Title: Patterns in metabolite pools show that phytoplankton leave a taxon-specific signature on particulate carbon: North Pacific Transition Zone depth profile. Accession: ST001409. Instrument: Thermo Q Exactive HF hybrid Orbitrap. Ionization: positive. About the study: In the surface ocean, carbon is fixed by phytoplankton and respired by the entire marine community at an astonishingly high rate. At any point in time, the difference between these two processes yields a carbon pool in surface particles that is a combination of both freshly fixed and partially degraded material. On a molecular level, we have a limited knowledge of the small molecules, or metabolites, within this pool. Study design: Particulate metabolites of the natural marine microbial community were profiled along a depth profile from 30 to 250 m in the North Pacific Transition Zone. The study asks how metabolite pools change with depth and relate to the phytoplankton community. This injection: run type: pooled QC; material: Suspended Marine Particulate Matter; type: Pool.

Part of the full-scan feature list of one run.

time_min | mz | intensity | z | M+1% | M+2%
7.93 | 257.165 | 7.1e4 | - | - | -
7.93 | 135.067 | 6.0e4 | - | - | -
7.93 | 169.109 | 4.6e4 | - | - | -
7.93 | 114.055 | 4.5e4 | - | - | -
7.93 | 199.181 | 4.4e4 | - | - | -
7.93 | 261.160 | 3.6e4 | - | - | -
7.93 | 166.053 | 3.3e4 | - | - | -
7.95 | 201.025 | 7.7e4 | - | - | -
7.95 | 256.166 | 4.9e4 | - | - | -
7.95 | 104.107 | 4.7e4 | - | - | -
7.95 | 154.086 | 4.5e4 | - | - | -
7.95 | 621.691 | 4.5e4 | - | - | -
7.95 | 805.236 | 4.2e4 | - | - | -
7.95 | 93.058 | 4.1e4 | - | - | -
7.95 | 202.108 | 4.0e4 | - | - | -
7.95 | 113.000 | 3.4e4 | - | - | -
7.95 | 155.118 | 3.3e4 | - | - | -
7.96 | 139.052 | 1.1e5 | - | - | -
7.96 | 105.066 | 9.0e4 | - | - | -
7.96 | 161.092 | 6.9e4 | - | - | -
7.96 | 109.102 | 5.1e4 | - | - | -
7.96 | 122.060 | 5.0e4 | - | - | -
7.96 | 354.051 | 4.4e4 | - | - | -
7.96 | 340.165 | 4.4e4 | - | - | -
7.96 | 498.147 | 3.9e4 | - | - | -
7.96 | 172.097 | 3.8e4 | - | - | -
7.96 | 225.123 | 3.7e4 | - | - | -
7.96 | 176.118 | 3.4e4 | - | - | -
7.96 | 249.185 | 3.4e4 | - | - | -
7.96 | 194.093 | 3.3e4 | - | - | -
7.96 | 107.050 | 3.0e4 | - | - | -
7.98 | 520.155 | 5.6e4 | - | - | -
7.98 | 227.525 | 4.9e4 | - | - | -
7.98 | 126.055 | 4.9e4 | - | - | -
7.98 | 222.149 | 4.7e4 | - | - | -
7.98 | 172.110 | 3.6e4 | - | - | -
7.99 | 313.143 | 5.3e4 | - | - | -
7.99 | 277.199 | 5.0e4 | - | - | -
7.99 | 416.185 | 4.9e4 | - | - | -
7.99 | 336.326 | 3.9e4 | - | - | -
8.01 | 133.076 | 5.7e4 | - | - | -
8.01 | 165.077 | 4.1e4 | - | - | -
8.01 | 189.074 | 4.0e4 | - | - | -
8.01 | 159.077 | 3.9e4 | - | - | -
8.01 | 97.065 | 3.8e4 | - | - | -
8.01 | 137.637 | 3.8e4 | - | - | -
8.01 | 138.475 | 3.7e4 | - | - | -
8.02 | 127.062 | 1.3e5 | - | - | -
8.02 | 140.059 | 1.3e5 | - | - | -
8.02 | 132.965 | 9.9e4 | - | - | -
8.02 | 208.116 | 7.8e4 | - | - | -
8.02 | 205.109 | 5.3e4 | - | - | -
8.02 | 571.164 | 4.9e4 | - | - | -
8.02 | 191.089 | 4.8e4 | - | - | -
8.02 | 350.612 | 2.8e4 | - | - | -
8.02 | 659.252 | 2.7e4 | - | - | -
8.04 | 127.050 | 1.0e5 | - | - | -
8.04 | 632.216 | 5.3e4 | - | - | -
8.04 | 166.109 | 4.3e4 | - | - | -
8.05 | 519.156 | 1.4e5 | 2 | 59 | -
8.05 | 804.234 | 8.3e4 | - | - | -
8.05 | 188.038 | 7.3e4 | - | - | -
8.05 | 230.150 | 4.3e4 | - | - | -
8.05 | 208.109 | 2.9e4 | - | - | -
8.05 | 169.072 | 2.9e4 | - | - | -
8.07 | 730.243 | 5.8e4 | - | - | -
8.07 | 516.147 | 4.3e4 | - | - | -
8.07 | 183.113 | 4.3e4 | - | - | -
8.07 | 219.124 | 3.7e4 | - | - | -
8.07 | 140.071 | 3.6e4 | - | - | -
8.07 | 426.182 | 3.4e4 | - | - | -
8.07 | 186.113 | 2.9e4 | - | - | -
8.08 | 274.151 | 1.6e5 | - | - | -
8.08 | 275.144 | 8.4e4 | - | - | -
8.08 | 625.201 | 7.8e4 | 2 | 82 | -
8.08 | 163.075 | 5.1e4 | - | - | -
8.08 | 150.066 | 4.9e4 | - | - | -
8.08 | 131.163 | 4.7e4 | - | - | -
8.08 | 180.159 | 3.2e4 | - | - | -
8.08 | 297.160 | 2.9e4 | - | - | -
8.10 | 578.275 | 1.1e5 | - | - | -
8.10 | 285.030 | 4.8e4 | - | - | -
8.10 | 214.119 | 4.5e4 | - | - | -
8.10 | 530.146 | 3.9e4 | - | - | -
8.10 | 204.087 | 3.8e4 | - | - | -
8.10 | 211.108 | 3.2e4 | - | - | -
8.10 | 249.185 | 3.1e4 | - | - | -
8.11 | 72.045 | 5.7e4 | - | - | -
8.11 | 64.065 | 4.6e4 | - | - | -
8.11 | 243.134 | 4.1e4 | - | - | -
8.11 | 288.290 | 3.9e4 | - | - | -
8.11 | 349.150 | 3.4e4 | - | - | -
8.13 | 160.133 | 1.1e5 | - | - | -
8.13 | 145.076 | 4.3e4 | - | - | -
8.13 | 154.061 | 3.3e4 | - | - | -
8.13 | 179.118 | 3.1e4 | - | - | -
8.14 | 170.093 | 8.7e4 | - | - | -
8.14 | 657.754 | 6.3e4 | - | - | -
8.14 | 137.108 | 5.0e4 | - | - | -
8.14 | 161.096 | 4.4e4 | - | - | -
8.14 | 142.123 | 3.8e4 | - | - | -
8.14 | 196.144 | 3.3e4 | - | - | -
8.16 | 212.258 | 3.9e4 | - | - | -
8.17 | 103.087 | 1.3e5 | - | - | -
8.17 | 301.140 | 6.9e4 | - | - | -
8.17 | 98.061 | 5.5e4 | - | - | -
8.17 | 138.091 | 3.4e4 | - | - | -
8.17 | 124.112 | 3.3e4 | - | - | -
8.17 | 327.201 | 3.2e4 | - | - | -
8.19 | 455.181 | 1.5e5 | - | - | -
8.19 | 477.163 | 1.0e5 | - | - | -
8.19 | 152.118 | 3.5e4 | - | - | -
8.20 | 487.157 | 4.5e4 | - | - | -
8.22 | 266.075 | 5.7e4 | - | - | -
8.22 | 227.524 | 4.8e4 | - | - | -
8.22 | 96.058 | 4.2e4 | - | - | -
8.22 | 105.045 | 4.0e4 | - | - | -
8.22 | 196.097 | 3.8e4 | - | - | -
8.22 | 313.996 | 3.6e4 | - | - | -
8.22 | 243.134 | 3.4e4 | - | - | -
8.23 | 185.092 | 1.1e5 | - | - | -
8.23 | 209.092 | 6.4e4 | - | - | -
8.23 | 592.701 | 4.4e4 | - | - | -
8.23 | 128.107 | 3.8e4 | - | - | -
8.23 | 695.324 | 3.8e4 | - | - | -
8.23 | 155.118 | 3.5e4 | - | - | -
8.23 | 135.092 | 3.1e4 | - | - | -
8.25 | 166.050 | 5.9e4 | - | - | -
8.25 | 198.113 | 5.4e4 | - | - | -
8.25 | 558.694 | 5.2e4 | - | - | -
8.25 | 180.088 | 5.2e4 | - | - | -
8.25 | 181.127 | 4.1e4 | - | - | -
8.25 | 156.991 | 3.8e4 | - | - | -
8.25 | 113.084 | 3.0e4 | - | - | -
8.26 | 453.149 | 7.3e4 | - | - | -
8.26 | 561.700 | 6.5e4 | - | - | -
8.26 | 174.103 | 4.7e4 | - | - | -
8.26 | 173.129 | 3.4e4 | - | - | -
8.26 | 211.144 | 3.4e4 | - | - | -
8.26 | 108.056 | 2.9e4 | - | - | -
8.28 | 200.103 | 5.3e4 | - | - | -
8.29 | 174.113 | 1.1e5 | - | - | -
8.29 | 350.612 | 6.4e4 | - | - | -
8.29 | 659.253 | 4.2e4 | - | - | -
8.31 | 212.033 | 1.4e5 | - | - | -
8.31 | 256.059 | 1.1e5 | - | - | -
8.31 | 209.084 | 7.2e4 | - | - | -
8.31 | 275.104 | 4.1e4 | - | - | -
8.31 | 200.129 | 3.5e4 | - | - | -
8.32 | 456.156 | 1.3e5 | - | - | -
8.32 | 130.050 | 5.3e4 | - | - | -
8.32 | 191.128 | 4.4e4 | - | - | -
8.32 | 216.124 | 3.6e4 | - | - | -
8.32 | 211.108 | 3.2e4 | - | - | -
8.34 | 221.084 | 4.3e4 | - | - | -
8.34 | 252.049 | 4.2e4 | - | - | -
8.34 | 122.060 | 3.6e4 | - | - | -
8.34 | 199.181 | 3.3e4 | - | - | -
8.34 | 93.045 | 3.0e4 | - | - | -
8.35 | 126.086 | 3.0e4 | - | - | -
8.37 | 158.101 | 4.5e4 | - | - | -
8.38 | 135.030 | 8.0e4 | - | - | -
8.38 | 334.173 | 4.9e4 | - | - | -
8.38 | 60.056 | 3.6e4 | - | - | -
8.38 | 212.323 | 3.2e4 | - | - | -
8.38 | 243.134 | 2.8e4 | - | - | -
8.40 | 363.145 | 1.1e5 | - | - | -
8.40 | 190.013 | 5.9e4 | - | - | -
8.40 | 520.690 | 5.7e4 | - | - | -
8.40 | 136.076 | 4.8e4 | - | - | -
8.40 | 686.690 | 4.6e4 | - | - | -
8.40 | 251.582 | 4.4e4 | - | - | -
8.40 | 354.052 | 3.5e4 | - | - | -
8.41 | 153.054 | 1.5e5 | - | - | -
8.41 | 385.127 | 1.5e5 | - | - | -
8.41 | 166.975 | 7.8e4 | - | - | -
8.41 | 286.148 | 6.0e4 | - | - | -
8.41 | 593.200 | 5.3e4 | - | - | -
8.41 | 110.035 | 5.1e4 | - | - | -
8.41 | 197.115 | 4.3e4 | - | - | -
8.41 | 196.021 | 4.3e4 | - | - | -
8.41 | 600.683 | 4.1e4 | - | - | -
8.41 | 603.691 | 4.0e4 | - | - | -
8.41 | 487.157 | 4.0e4 | - | - | -
8.41 | 215.065 | 3.9e4 | - | - | -
8.41 | 161.096 | 3.3e4 | - | - | -
8.41 | 236.081 | 2.5e4 | - | - | -
8.43 | 178.108 | 6.3e4 | - | - | -
8.43 | 446.665 | 4.8e4 | - | - | -
8.43 | 100.059 | 3.4e4 | - | - | -
8.44 | 656.755 | 1.4e5 | - | - | -
8.44 | 145.050 | 1.1e5 | - | - | -
8.44 | 153.041 | 7.2e4 | - | - | -
8.44 | 62.982 | 6.8e4 | - | - | -
8.44 | 228.080 | 5.4e4 | - | - | -
8.44 | 148.039 | 5.4e4 | - | - | -
8.44 | 612.226 | 5.1e4 | - | - | -
8.44 | 144.113 | 4.6e4 | - | - | -
8.44 | 156.113 | 3.6e4 | - | - | -
8.44 | 270.279 | 3.0e4 | - | - | -
8.46 | 84.058 | 8.5e4 | - | - | -
8.46 | 340.620 | 6.6e4 | - | - | -
8.46 | 868.343 | 4.1e4 | 1 | 73 | -
8.46 | 361.603 | 4.0e4 | - | - | -
8.47 | 152.118 | 3.5e4 | - | - | -
8.49 | 551.709 | 1.7e5 | 2 | 49 | -
8.49 | 146.118 | 1.6e5 | - | - | -
8.49 | 243.027 | 1.0e5 | - | - | -
8.49 | 336.613 | 9.7e4 | - | - | -
8.49 | 190.051 | 8.2e4 | - | - | -
8.49 | 498.148 | 8.0e4 | - | - | -
8.49 | 401.139 | 7.2e4 | - | - | -
8.49 | 198.080 | 6.9e4 | - | - | -
8.49 | 456.657 | 5.0e4 | - | - | -
8.49 | 257.186 | 4.9e4 | - | - | -
8.49 | 252.048 | 4.0e4 | - | - | -
8.49 | 89.108 | 3.9e4 | - | - | -
8.49 | 180.159 | 3.7e4 | - | - | -
8.50 | 467.147 | 1.4e5 | - | - | -
8.50 | 128.954 | 1.3e5 | - | - | -
8.50 | 105.954 | 1.2e5 | - | - | -
8.50 | 442.157 | 6.8e4 | - | - | -
8.50 | 379.157 | 6.5e4 | - | - | -
8.50 | 229.122 | 4.8e4 | - | - | -
8.50 | 145.076 | 4.6e4 | - | - | -
8.50 | 164.093 | 4.1e4 | - | - | -
8.50 | 487.656 | 3.8e4 | - | - | -
8.50 | 238.154 | 3.1e4 | - | - | -
8.54 | 290.035 | 6.5e4 | - | - | -
8.54 | 275.104 | 4.3e4 | - | - | -
8.54 | 122.097 | 4.1e4 | - | - | -
8.54 | 204.087 | 3.2e4 | - | - | -
8.55 | 291.069 | 9.9e4 | - | - | -
8.55 | 602.662 | 8.3e4 | - | - | -
8.55 | 196.108 | 4.2e4 | - | - | -
8.55 | 251.054 | 3.4e4 | - | - | -
8.55 | 211.144 | 3.1e4 | - | - | -
8.57 | 601.663 | 9.5e4 | - | - | -
8.57 | 497.119 | 9.4e4 | - | - | -
8.57 | 382.201 | 5.5e4 | - | - | -
8.57 | 232.138 | 4.0e4 | - | - | -
8.57 | 61.011 | 2.9e4 | - | - | -
8.58 | 496.119 | 6.4e4 | - | - | -
8.58 | 758.160 | 5.1e4 | - | - | -
8.58 | 285.030 | 4.4e4 | - | - | -
8.58 | 149.071 | 4.4e4 | - | - | -
8.58 | 234.912 | 4.2e4 | - | - | -
8.58 | 97.065 | 3.4e4 | - | - | -
8.58 | 62.019 | 3.0e4 | - | - | -
8.58 | 208.109 | 3.0e4 | - | - | -
8.60 | 147.047 | 1.6e5 | - | - | -
8.60 | 166.072 | 4.1e4 | - | - | -
8.61 | 547.074 | 1.3e5 | 1 | 40 | 89
8.61 | 244.119 | 5.0e4 | - | - | -
8.61 | 126.055 | 4.4e4 | - | - | -
8.61 | 128.107 | 4.1e4 | - | - | -
8.61 | 216.124 | 4.0e4 | - | - | -
8.61 | 380.173 | 3.1e4 | - | - | -
8.63 | 171.077 | 1.5e5 | - | - | -
8.63 | 335.985 | 1.1e5 | - | - | -
8.63 | 337.983 | 1.1e5 | - | - | -
8.63 | 588.142 | 5.0e4 | - | - | -
8.63 | 586.144 | 4.2e4 | - | - | -
8.63 | 198.113 | 4.2e4 | - | - | -
8.63 | 447.692 | 3.5e4 | - | - | -
8.63 | 285.181 | 2.9e4 | - | - | -
8.64 | 439.891 | 4.0e4 | - | - | -
8.64 | 329.174 | 3.9e4 | - | - | -
8.64 | 144.079 | 3.9e4 | - | - | -
8.64 | 354.051 | 3.7e4 | - | - | -
8.66 | 173.092 | 1.6e5 | - | - | -
8.66 | 189.124 | 1.5e5 | - | - | -
8.66 | 126.896 | 8.1e4 | - | - | -
8.66 | 312.910 | 5.1e4 | - | - | -
8.66 | 261.160 | 4.3e4 | - | - | -
8.66 | 446.865 | 4.3e4 | - | - | -
8.66 | 256.166 | 4.2e4 | - | - | -
8.66 | 202.084 | 4.1e4 | - | - | -
8.66 | 122.060 | 3.6e4 | - | - | -
8.66 | 105.045 | 3.5e4 | - | - | -
8.66 | 288.145 | 3.5e4 | - | - | -
8.66 | 323.175 | 3.4e4 | - | - | -
8.66 | 219.124 | 3.2e4 | - | - | -
8.66 | 167.101 | 3.2e4 | - | - | -
8.66 | 188.092 | 3.1e4 | - | - | -
8.67 | 80.132 | 1.5e5 | - | - | -
8.67 | 124.898 | 7.2e4 | - | - | -
8.67 | 125.130 | 5.0e4 | - | - | -
8.67 | 123.021 | 4.2e4 | - | - | -
8.69 | 102.055 | 3.5e4 | - | - | -
8.69 | 429.981 | 3.4e4 | - | - | -
8.69 | 98.097 | 3.0e4 | - | - | -
8.70 | 142.061 | 4.0e4 | - | - | -
8.70 | 225.123 | 2.6e4 | - | - | -
8.72 | 184.108 | 6.9e4 | - | - | -
8.72 | 113.000 | 4.2e4 | - | - | -
8.72 | 130.050 | 3.5e4 | - | - | -
8.72 | 139.988 | 3.2e4 | - | - | -
8.72 | 283.165 | 2.9e4 | - | - | -
8.72 | 153.091 | 2.8e4 | - | - | -
8.73 | 368.067 | 3.5e4 | - | - | -
8.73 | 158.096 | 3.4e4 | - | - | -
8.73 | 155.107 | 2.8e4 | - | - | -
8.75 | 240.143 | 4.8e4 | - | - | -
8.75 | 719.879 | 4.3e4 | - | - | -
8.76 | 185.092 | 3.0e4 | - | - | -
8.76 | 610.699 | 3.0e4 | - | - | -
8.79 | 122.547 | 2.9e4 | - | - | -
8.81 | 169.061 | 4.1e4 | - | - | -
8.81 | 159.077 | 4.0e4 | - | - | -
8.81 | 167.118 | 3.8e4 | - | - | -
8.81 | 204.124 | 3.5e4 | - | - | -
8.81 | 274.274 | 2.8e4 | - | - | -
8.81 | 254.139 | 2.6e4 | - | - | -
8.82 | 228.134 | 1.4e5 | - | - | -
8.82 | 105.043 | 9.5e4 | - | - | -
8.82 | 73.077 | 8.9e4 | - | - | -
8.82 | 89.035 | 7.3e4 | - | - | -
8.82 | 82.066 | 4.7e4 | - | - | -
8.82 | 336.326 | 4.1e4 | - | - | -
8.82 | 198.113 | 3.9e4 | - | - | -
8.82 | 117.103 | 3.8e4 | - | - | -
8.82 | 159.113 | 3.8e4 | - | - | -
8.82 | 169.109 | 3.8e4 | - | - | -
8.82 | 332.186 | 3.6e4 | - | - | -
8.82 | 139.059 | 3.6e4 | - | - | -
8.82 | 281.267 | 3.4e4 | - | - | -
8.82 | 114.128 | 3.2e4 | - | - | -
8.82 | 130.061 | 2.9e4 | - | - | -
8.82 | 126.086 | 2.7e4 | - | - | -
8.82 | 252.144 | 2.6e4 | - | - | -
8.82 | 218.129 | 2.5e4 | - | - | -
8.84 | 172.110 | 3.6e4 | - | - | -
8.84 | 155.118 | 3.3e4 | - | - | -
8.84 | 245.150 | 2.6e4 | - | - | -
8.85 | 140.038 | 1.1e5 | - | - | -
8.85 | 303.155 | 4.1e4 | - | - | -
8.85 | 143.154 | 2.9e4 | - | - | -
8.87 | 95.086 | 3.9e4 | - | - | -
8.87 | 226.119 | 3.0e4 | - | - | -
8.87 | 191.164 | 2.8e4 | - | - | -
8.89 | 177.114 | 5.4e4 | - | - | -
8.89 | 358.270 | 3.6e4 | - | - | -
8.89 | 140.071 | 2.6e4 | - | - | -
8.90 | 100.059 | 3.0e4 | - | - | -
8.90 | 183.113 | 2.7e4 | - | - | -
8.92 | 137.071 | 8.5e4 | - | - | -
8.92 | 174.103 | 3.2e4 | - | - | -
8.92 | 167.107 | 2.9e4 | - | - | -
8.92 | 166.134 | 2.7e4 | - | - | -
8.92 | 234.134 | 2.6e4 | - | - | -
8.93 | 172.037 | 3.8e4 | - | - | -
8.93 | 180.159 | 3.4e4 | - | - | -
8.93 | 155.581 | 2.9e4 | - | - | -
8.95 | 155.011 | 1.2e5 | - | - | -
8.95 | 299.884 | 4.3e4 | - | - | -
8.95 | 142.123 | 3.7e4 | - | - | -
8.95 | 216.086 | 3.3e4 | - | - | -
8.96 | 425.025 | 8.6e4 | - | - | -
8.96 | 609.740 | 5.4e4 | - | - | -
8.96 | 222.149 | 4.1e4 | - | - | -
8.96 | 202.108 | 3.9e4 | - | - | -
8.96 | 243.134 | 3.5e4 | - | - | -
8.96 | 211.144 | 2.9e4 | - | - | -
8.96 | 524.216 | 2.7e4 | - | - | -
8.96 | 172.153 | 2.5e4 | - | - | -
8.98 | 110.084 | 1.6e5 | - | - | -
8.98 | 98.985 | 6.7e4 | - | - | -
8.98 | 219.124 | 3.6e4 | - | - | -
8.98 | 270.279 | 3.0e4 | - | - | -
8.98 | 274.151 | 2.6e4 | - | - | -
8.99 | 114.987 | 1.6e5 | - | - | -
8.99 | 116.985 | 1.5e5 | - | - | -
8.99 | 312.888 | 1.4e5 | - | - | -
8.99 | 310.890 | 1.4e5 | - | - | -
8.99 | 603.746 | 1.4e5 | - | - | -
8.99 | 506.794 | 1.1e5 | - | - | -
8.99 | 243.958 | 5.9e4 | - | - | -
8.99 | 427.023 | 5.3e4 | - | - | -
8.99 | 140.011 | 3.8e4 | - | - | -
8.99 | 165.077 | 3.2e4 | - | - | -
8.99 | 233.140 | 2.9e4 | - | - | -
8.99 | 122.547 | 2.9e4 | - | - | -
8.99 | 101.060 | 2.8e4 | - | - | -
8.99 | 126.111 | 2.7e4 | - | - | -
8.99 | 288.145 | 2.6e4 | - | - | -
9.01 | 607.742 | 1.3e5 | - | - | -
9.01 | 508.792 | 1.1e5 | - | - | -
9.01 | 256.264 | 4.4e4 | - | - | -
9.01 | 164.118 | 4.1e4 | - | - | -
9.01 | 259.255 | 4.0e4 | - | - | -
9.01 | 175.087 | 3.6e4 | - | - | -
9.01 | 196.144 | 3.4e4 | - | - | -
9.01 | 182.118 | 3.3e4 | - | - | -
9.01 | 153.091 | 3.2e4 | - | - | -
9.01 | 106.066 | 3.0e4 | - | - | -
9.01 | 193.144 | 3.0e4 | - | - | -
9.01 | 408.175 | 3.0e4 | - | - | -
9.01 | 297.160 | 2.7e4 | - | - | -
9.02 | 196.097 | 8.2e4 | - | - | -
